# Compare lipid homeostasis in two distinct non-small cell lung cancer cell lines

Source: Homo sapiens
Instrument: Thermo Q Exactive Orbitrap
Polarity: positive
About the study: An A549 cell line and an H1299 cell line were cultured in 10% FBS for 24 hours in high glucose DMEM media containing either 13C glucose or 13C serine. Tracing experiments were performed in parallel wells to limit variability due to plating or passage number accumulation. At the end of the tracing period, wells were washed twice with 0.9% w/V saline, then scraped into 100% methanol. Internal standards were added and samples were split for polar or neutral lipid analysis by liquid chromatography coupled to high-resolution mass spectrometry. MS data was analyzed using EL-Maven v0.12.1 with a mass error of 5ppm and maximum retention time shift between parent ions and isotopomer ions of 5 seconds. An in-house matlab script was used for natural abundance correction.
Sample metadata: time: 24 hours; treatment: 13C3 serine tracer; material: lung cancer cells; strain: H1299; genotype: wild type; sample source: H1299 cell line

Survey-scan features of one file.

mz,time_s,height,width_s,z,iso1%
774.7129,1050,4.8e5,27,-,-
721.5781,1050,3.9e5,7,1,47
665.5696,1050,2.2e5,197,-,-
913.7464,1050,2.4e5,13,-,-
1007.8842,1051,1.8e5,59,-,-
727.5666,1053,9.2e5,6,1,52
882.7265,1053,4.1e5,14,-,-
744.5931,1054,7.0e5,7,1,54
749.5484,1054,2.4e5,7,1,54
863.6925,1055,9.8e5,13,1,64
732.6176,1055,5.6e5,7,1,47
858.7321,1055,6.6e5,17,1,50
885.6740,1055,3.8e5,13,1,60
1006.8810,1055,2.8e5,60,-,-
919.8506,1055,2.2e5,16,1,73
994.3315,1055,2.0e5,7,1,96
917.8433,1055,1.6e5,12,-,-
678.6762,1057,3.5e5,8,-,-
660.6653,1057,3.0e5,7,-,-
679.6796,1057,2.8e5,7,-,-
662.6722,1057,2.3e5,7,1,41
680.6827,1058,2.8e5,7,1,37
661.6689,1058,2.1e5,7,-,-
1479.0165,1058,1.6e5,10,1,55
951.7624,1059,1.6e5,14,-,-
601.5194,1060,1.2e6,13,1,41
636.6656,1060,2.0e5,7,1,51
575.5037,1061,1.2e6,12,1,40
1449.9795,1061,1.2e6,10,1,90
950.7591,1061,2.7e5,18,-,-
1445.0244,1061,6.6e5,10,1,89
858.6964,1062,2.8e5,8,1,80
884.7477,1062,1.7e5,14,-,-
1471.9613,1063,2.6e5,13,1,101
573.4880,1063,1.7e5,12,1,40
611.5976,1066,6.1e5,7,1,39
593.5870,1066,5.0e5,7,1,43
633.5796,1066,1.8e5,8,1,52
684.6139,1066,9.5e5,13,1,41
1080.8383,1066,2.1e5,242,-,-
584.5615,1068,1.5e6,7,1,40
951.8214,1068,6.9e5,27,1,35
976.7740,1068,3.6e5,18,-,-
589.5178,1068,2.4e5,13,1,39
687.6286,1069,1.6e5,8,1,47
977.7773,1070,2.2e5,21,-,-
874.7270,1071,1.6e6,13,1,52
950.8181,1071,1.0e6,29,-,-
824.8243,1073,5.2e5,14,-,-
659.5951,1073,2.3e5,8,1,43
896.7084,1073,1.8e5,13,-,-
637.6132,1073,9.3e5,8,1,43
831.8478,1073,7.1e5,13,1,80
822.8177,1073,6.2e5,14,-,-
825.8276,1073,5.9e5,14,-,-
619.6024,1073,5.4e5,8,1,41
829.8412,1073,5.3e5,14,-,-
836.8644,1073,5.0e5,13,-,-
876.7334,1073,2.6e5,11,-,-
796.7318,1074,6.0e5,14,1,58
827.8345,1074,4.5e5,13,-,-
805.7606,1074,2.5e5,15,-,-
823.8210,1075,8.2e5,13,-,-
835.8612,1075,7.6e5,13,-,-
809.7741,1075,4.6e5,14,1,61
815.7944,1075,3.9e5,15,-,-
834.8579,1076,6.1e5,13,-,-
817.8010,1076,6.1e5,14,-,-
818.8043,1076,5.5e5,14,-,-
837.8678,1076,5.4e5,13,1,56
830.8445,1076,4.8e5,14,-,-
688.6027,1076,3.1e5,12,-,-
814.7908,1076,2.5e5,13,-,-
635.5973,1076,2.0e5,8,1,43
1415.9972,1076,1.9e5,12,1,94
804.7575,1076,1.7e5,15,-,-
675.6780,1076,1.5e6,16,1,50
807.7672,1076,4.1e5,14,1,78
828.8378,1076,4.0e5,14,-,-
826.8310,1076,3.8e5,13,-,-
813.7876,1076,2.9e5,13,-,-
806.7638,1076,2.9e5,14,-,-
821.8144,1077,9.2e5,14,-,-
819.8077,1077,8.1e5,15,1,81
1223.9359,1077,2.9e5,256,-,-
908.8646,1077,1.7e5,45,-,-
991.9288,1077,1.7e5,57,-,-
993.9354,1077,1.7e5,53,1,73
681.6367,1077,5.1e5,17,1,23
1279.9624,1077,4.2e5,273,-,-
1079.8380,1077,4.1e5,277,-,-
816.7977,1077,3.6e5,14,-,-
905.7573,1077,3.2e5,43,-,-
799.6790,1077,2.4e5,14,1,65
938.8649,1077,2.3e5,224,-,-
689.6060,1077,1.7e5,11,-,-
1215.8966,1078,1.7e5,291,-,-
1239.9882,1078,1.7e5,240,-,-
601.5191,1079,1.5e6,12,1,39
680.6334,1079,1.1e6,17,-,-
1454.0127,1079,1.0e6,12,-,-
1478.0028,1079,3.5e5,13,1,49
1133.3132,1079,1.9e5,7,1,45
1128.3170,1079,9.5e5,7,1,112
1497.9761,1080,1.7e5,13,1,105
1132.3143,1080,3.9e5,7,-,-
696.6501,1081,1.4e6,8,1,51
1471.0393,1081,4.2e5,12,1,101
661.6168,1081,1.1e6,75,1,34
1455.0161,1081,9.4e5,12,1,48
1475.9944,1081,6.8e5,12,1,90
701.6053,1081,3.9e5,8,1,46
593.5866,1081,2.2e5,7,1,43
628.6238,1081,1.5e5,7,1,43
611.5973,1082,1.9e5,7,1,38
903.7945,1082,1.6e5,7,-,-
922.7239,1085,5.3e5,15,1,59
927.7612,1086,1.1e6,15,-,-
904.7304,1086,5.8e5,12,1,56
724.7179,1086,3.8e5,9,1,49
680.6912,1086,2.6e5,7,1,47
865.7962,1086,2.4e5,28,-,-
865.8424,1086,2.0e5,48,-,-
906.7609,1086,1.9e5,35,-,-
674.5928,1088,9.9e5,23,1,24
903.7263,1088,7.3e5,13,-,-
867.7424,1088,5.7e5,29,-,-
928.7636,1088,3.3e5,15,1,25
948.7399,1089,2.1e5,16,-,-
864.7931,1090,1.1e6,29,-,-
902.8087,1090,5.9e5,41,1,24
868.7449,1090,3.3e5,29,-,-
689.5632,1090,1.8e5,21,1,52
654.6396,1091,2.6e5,8,1,48
505.4978,1091,2.4e5,9,-,-
663.6291,1092,2.0e5,11,-,-
1443.0151,1092,1.6e5,12,-,-
1442.0121,1094,2.0e5,13,-,-
600.5562,1094,1.7e5,10,1,42
1425.9786,1094,1.9e5,13,1,94
724.6725,1095,1.7e5,9,-,-
1002.7893,1096,5.1e5,15,1,72
577.5192,1097,2.5e5,22,1,48
722.6659,1097,1.4e6,9,1,45
1153.8576,1097,9.0e5,245,-,-
1075.8983,1097,4.4e5,246,-,-
687.6284,1097,4.3e5,9,1,48
727.6212,1097,3.3e5,8,1,54
1403.9972,1097,3.1e5,11,1,85
864.8389,1097,2.9e5,53,-,-
1280.9627,1097,2.7e5,238,-,-
1262.0790,1097,2.5e5,245,-,-
986.9120,1098,4.1e5,60,1,73
782.7235,1101,6.2e5,21,-,-
961.8903,1101,2.2e5,45,-,-
958.8804,1101,4.3e5,64,1,65
924.8028,1103,6.0e5,18,1,61
783.7268,1103,3.7e5,19,1,24
960.8873,1103,1.9e5,51,-,-
627.5347,1103,1.8e5,12,-,-
964.9002,1104,1.7e5,49,-,-
889.7500,1104,1.6e5,19,-,-
873.7757,1104,1.1e6,17,-,-
918.8492,1104,3.6e5,43,1,59
859.8704,1106,1.2e6,15,-,-
857.8638,1106,1.0e6,15,-,-
1095.8906,1106,4.7e5,282,-,-
888.7464,1106,2.9e5,18,-,-
829.7692,1106,2.3e5,17,-,-
965.9040,1106,2.3e5,49,1,59
1480.0280,1106,2.0e5,13,1,103
825.7558,1106,1.9e5,14,1,60
854.7912,1106,1.7e5,17,-,-
594.5504,1106,1.7e5,16,-,-
863.8837,1106,1.2e6,15,1,74
844.8201,1106,9.8e5,17,-,-
860.8739,1108,1.0e6,15,-,-
858.8671,1108,9.5e5,14,-,-
855.8570,1108,8.3e5,15,1,84
823.7497,1108,7.4e5,16,1,39
1431.0157,1108,6.4e5,16,-,-
575.5033,1108,6.4e5,13,1,37
603.5347,1108,5.9e5,15,1,45
867.8948,1108,5.0e5,15,1,39
1452.9975,1108,4.4e5,16,1,49
852.8030,1108,4.2e5,27,1,66
1236.9859,1108,4.1e5,246,-,-
963.8962,1108,2.5e5,39,-,-
845.8234,1108,1.5e6,17,-,-
861.8772,1108,1.3e6,15,1,77
822.7474,1108,8.3e5,15,-,-
866.8120,1108,7.6e5,17,-,-
834.7865,1108,7.2e5,17,-,-
836.7930,1108,7.1e5,16,-,-
839.8034,1108,6.6e5,17,1,76
842.8134,1108,6.3e5,17,-,-
937.8623,1108,3.5e5,181,-,-
1448.0425,1108,2.6e5,15,-,-
826.6982,1108,2.1e5,16,-,-
830.7731,1109,3.1e5,16,-,-
